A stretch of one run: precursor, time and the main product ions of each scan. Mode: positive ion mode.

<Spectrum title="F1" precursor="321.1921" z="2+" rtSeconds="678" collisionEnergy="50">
<mzs>70.0650 84.0806 97.9630 110.0712 120.0807 166.0618 178.3938 228.4088 228.4398 430.9292</mzs>
<intensities>100.0 95.2 7.6 76.5 12.5 9.5 7.4 52.8 15.8 6.5</intensities>
</Spectrum>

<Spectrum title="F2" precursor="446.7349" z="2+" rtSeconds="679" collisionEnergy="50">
<mzs>127.0868 129.1023 141.1023 143.0819 155.0820 171.0764 228.4108 497.2828 554.3068 625.3403</mzs>
<intensities>54.5 28.8 42.7 37.8 45.2 19.4 100.0 22.1 49.5 43.8</intensities>
</Spectrum>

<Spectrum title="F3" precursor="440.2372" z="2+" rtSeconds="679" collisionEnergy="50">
<mzs>110.0715 127.0866 136.0753 155.0821 173.0830 228.3987 228.4308 243.6297 341.2220 725.3945</mzs>
<intensities>12.2 78.1 12.9 18.9 11.7 53.1 100.0 11.8 14.5 60.1</intensities>
</Spectrum>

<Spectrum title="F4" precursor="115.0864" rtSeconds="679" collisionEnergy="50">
<mzs>44.2450 51.6768 58.7446 68.5489 70.0650 81.7912 94.9706 115.0868</mzs>
<intensities>2.4 2.3 2.1 2.2 100.0 2.3 2.3 8.4</intensities>
</Spectrum>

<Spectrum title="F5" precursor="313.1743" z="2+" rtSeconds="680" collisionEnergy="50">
<mzs>70.0650 101.0711 110.0709 127.0867 228.4040 228.4351 249.1455 255.1454 329.1934 400.2299</mzs>
<intensities>100.0 5.4 4.9 9.1 14.9 7.9 5.0 6.5 5.9 22.9</intensities>
</Spectrum>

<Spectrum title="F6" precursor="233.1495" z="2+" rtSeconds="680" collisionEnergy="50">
<mzs>56.0495 67.9159 70.0651 74.0600 86.0963 99.1961 122.8462 132.1023 228.4137 362.8206</mzs>
<intensities>19.8 12.1 36.3 100.0 61.9 10.0 10.5 15.1 42.7 12.8</intensities>
</Spectrum>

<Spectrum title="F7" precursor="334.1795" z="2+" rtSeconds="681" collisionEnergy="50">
<mzs>72.0808 86.0600 127.0869 143.0815 171.0766 228.4067 329.1958 400.2306 497.2824 554.3049</mzs>
<intensities>10.3 100.0 15.1 19.9 10.5 10.4 7.2 16.5 14.8 19.9</intensities>
</Spectrum>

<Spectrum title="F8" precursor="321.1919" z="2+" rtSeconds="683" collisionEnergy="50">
<mzs>70.0650 83.7042 84.0807 110.0713 186.8252 228.4106 306.2837 362.0136 458.7981 575.1434</mzs>
<intensities>100.0 7.5 77.4 41.5 5.7 12.0 5.9 6.6 5.8 6.1</intensities>
</Spectrum>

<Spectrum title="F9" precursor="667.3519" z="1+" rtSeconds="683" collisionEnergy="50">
<mzs>85.9925 86.0601 112.0872 127.0865 141.0879 143.0819 171.0762 343.8866 619.0568 667.3531</mzs>
<intensities>14.9 46.7 18.4 41.0 17.4 29.6 31.4 14.8 14.7 100.0</intensities>
</Spectrum>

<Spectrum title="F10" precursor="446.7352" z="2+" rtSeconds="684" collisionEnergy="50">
<mzs>127.0866 143.0815 155.0813 228.3955 228.4268 230.1466 255.1449 554.3022 625.3422 722.3926</mzs>
<intensities>31.5 16.9 16.2 22.1 100.0 13.0 12.8 16.7 23.4 14.6</intensities>
</Spectrum>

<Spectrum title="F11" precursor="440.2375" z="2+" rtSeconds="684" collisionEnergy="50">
<mzs>95.1950 127.0866 143.0820 152.1207 155.0822 171.0764 228.4173 612.3483 725.3904 726.3984</mzs>
<intensities>5.8 46.9 10.4 6.8 6.8 7.2 100.0 9.3 30.5 6.3</intensities>
</Spectrum>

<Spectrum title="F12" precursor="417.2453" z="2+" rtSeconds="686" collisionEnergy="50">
<mzs>110.0712 112.0870 175.1190 225.1706 228.4150 287.1361 296.1404 400.2182 417.2433 596.1330</mzs>
<intensities>30.3 33.7 35.9 30.7 64.1 25.5 21.2 24.1 100.0 20.3</intensities>
</Spectrum>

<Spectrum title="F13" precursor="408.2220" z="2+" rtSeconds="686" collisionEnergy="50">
<mzs>86.0602 115.1478 136.4180 144.2306 228.3804 228.3969 228.4321 270.6643 427.2837 455.2686</mzs>
<intensities>100.0 25.9 25.9 26.9 47.9 51.1 62.3 33.7 36.6 31.0</intensities>
</Spectrum>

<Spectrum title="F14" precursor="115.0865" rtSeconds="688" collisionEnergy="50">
<mzs>70.0650 85.0204 85.9086 97.0760 115.0867</mzs>
<intensities>100.0 2.7 2.5 3.6 10.6</intensities>
</Spectrum>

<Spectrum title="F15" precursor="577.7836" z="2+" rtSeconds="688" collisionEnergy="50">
<mzs>169.9577 207.3609 228.4082 250.8677 311.1247 372.6264 543.0936 1076.4821</mzs>
<intensities>66.7 64.1 100.0 58.1 48.3 55.7 64.0 64.6</intensities>
</Spectrum>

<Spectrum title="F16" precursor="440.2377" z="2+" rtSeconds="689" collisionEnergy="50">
<mzs>102.0551 119.0493 127.0865 136.0755 155.0815 171.0770 228.4056 228.4378 265.1198 725.3920</mzs>
<intensities>8.2 10.2 32.4 100.0 9.8 9.6 55.3 20.3 12.3 25.5</intensities>
</Spectrum>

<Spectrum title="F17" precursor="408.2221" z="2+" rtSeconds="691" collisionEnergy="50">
<mzs>86.0601 94.5149 228.4078 228.4399 329.6733</mzs>
<intensities>15.8 5.8 100.0 22.2 4.9</intensities>
</Spectrum>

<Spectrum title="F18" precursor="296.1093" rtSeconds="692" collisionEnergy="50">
<mzs>56.0495 84.0806 129.1015 217.8221</mzs>
<intensities>3.0 100.0 3.9 2.5</intensities>
</Spectrum>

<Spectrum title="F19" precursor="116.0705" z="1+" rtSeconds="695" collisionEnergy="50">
<mzs>70.0650 116.0705</mzs>
<intensities>100.0 20.2</intensities>
</Spectrum>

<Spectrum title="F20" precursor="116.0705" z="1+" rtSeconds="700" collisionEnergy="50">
<mzs>70.0650 116.0705</mzs>
<intensities>100.0 21.2</intensities>
</Spectrum>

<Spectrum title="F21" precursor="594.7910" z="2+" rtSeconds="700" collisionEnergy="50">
<mzs>200.5526 228.4283 423.8895 510.4294 582.1475 974.9750</mzs>
<intensities>86.1 100.0 78.7 88.7 87.0 87.2</intensities>
</Spectrum>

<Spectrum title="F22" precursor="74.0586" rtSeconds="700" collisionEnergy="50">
<mzs>42.7199 56.0494 57.0334 72.1477 74.0599</mzs>
<intensities>3.6 89.8 46.5 4.1 100.0</intensities>
</Spectrum>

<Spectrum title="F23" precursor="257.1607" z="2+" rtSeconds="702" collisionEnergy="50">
<mzs>70.0650 84.0807 86.0963 98.0598 98.0963 112.0872 129.1023 139.0869 228.4289 288.2036</mzs>
<intensities>100.0 72.9 24.3 27.8 68.0 21.5 14.2 25.9 31.1 15.6</intensities>
</Spectrum>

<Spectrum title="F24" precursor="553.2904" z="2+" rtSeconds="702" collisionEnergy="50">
<mzs>129.1027 140.5548 155.0826 228.3997 228.4320 382.7083 667.3513 764.4000 821.4303 918.7424</mzs>
<intensities>47.9 15.5 16.0 54.4 100.0 23.9 31.1 22.2 27.8 15.9</intensities>
</Spectrum>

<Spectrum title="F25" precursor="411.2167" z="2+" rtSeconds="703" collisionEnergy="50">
<mzs>86.0599 90.8336 127.0865 155.0813 224.6615 228.4169 389.1898 667.3489 668.3522 795.8193</mzs>
<intensities>24.2 10.5 100.0 22.4 9.4 51.9 11.8 65.8 10.8 9.9</intensities>
</Spectrum>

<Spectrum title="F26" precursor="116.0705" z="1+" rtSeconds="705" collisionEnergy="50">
<mzs>70.0650 116.0705</mzs>
<intensities>100.0 21.6</intensities>
</Spectrum>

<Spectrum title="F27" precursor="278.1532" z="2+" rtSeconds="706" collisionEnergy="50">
<mzs>70.0653 84.0807 101.1071 129.1024 147.1131 228.4234 261.1268 278.1546</mzs>
<intensities>2.9 100.0 2.6 6.4 3.5 7.3 2.5 2.9</intensities>
</Spectrum>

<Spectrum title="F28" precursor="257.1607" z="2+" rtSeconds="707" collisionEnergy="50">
<mzs>70.0650 84.0806 98.0600 98.0962 112.0870 129.1026 139.0864 228.3949 228.4251 257.1620</mzs>
<intensities>76.0 100.0 43.3 96.0 20.2 19.3 8.8 9.9 49.4 11.2</intensities>
</Spectrum>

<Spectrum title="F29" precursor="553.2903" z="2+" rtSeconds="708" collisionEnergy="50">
<mzs>129.1026 162.1251 165.9065 228.4237 469.5178 488.5215 667.3519 677.8339 764.4077 821.4318</mzs>
<intensities>57.1 29.4 31.1 100.0 27.9 30.2 45.1 29.4 42.0 56.8</intensities>
</Spectrum>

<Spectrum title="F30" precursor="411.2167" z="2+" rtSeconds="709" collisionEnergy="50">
<mzs>86.0602 127.0866 143.0818 155.0818 171.0771 228.4041 228.4366 411.2220 667.3501 668.3603</mzs>
<intensities>25.9 100.0 18.9 27.9 15.5 33.8 19.6 14.9 82.0 13.1</intensities>
</Spectrum>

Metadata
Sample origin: Escherichia coli
MS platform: Thermo Orbitrap Exploris 240
Sample: dose: 4x MIC; strain: clinical isolate; time: 2 h; material: culture supernatant
Project: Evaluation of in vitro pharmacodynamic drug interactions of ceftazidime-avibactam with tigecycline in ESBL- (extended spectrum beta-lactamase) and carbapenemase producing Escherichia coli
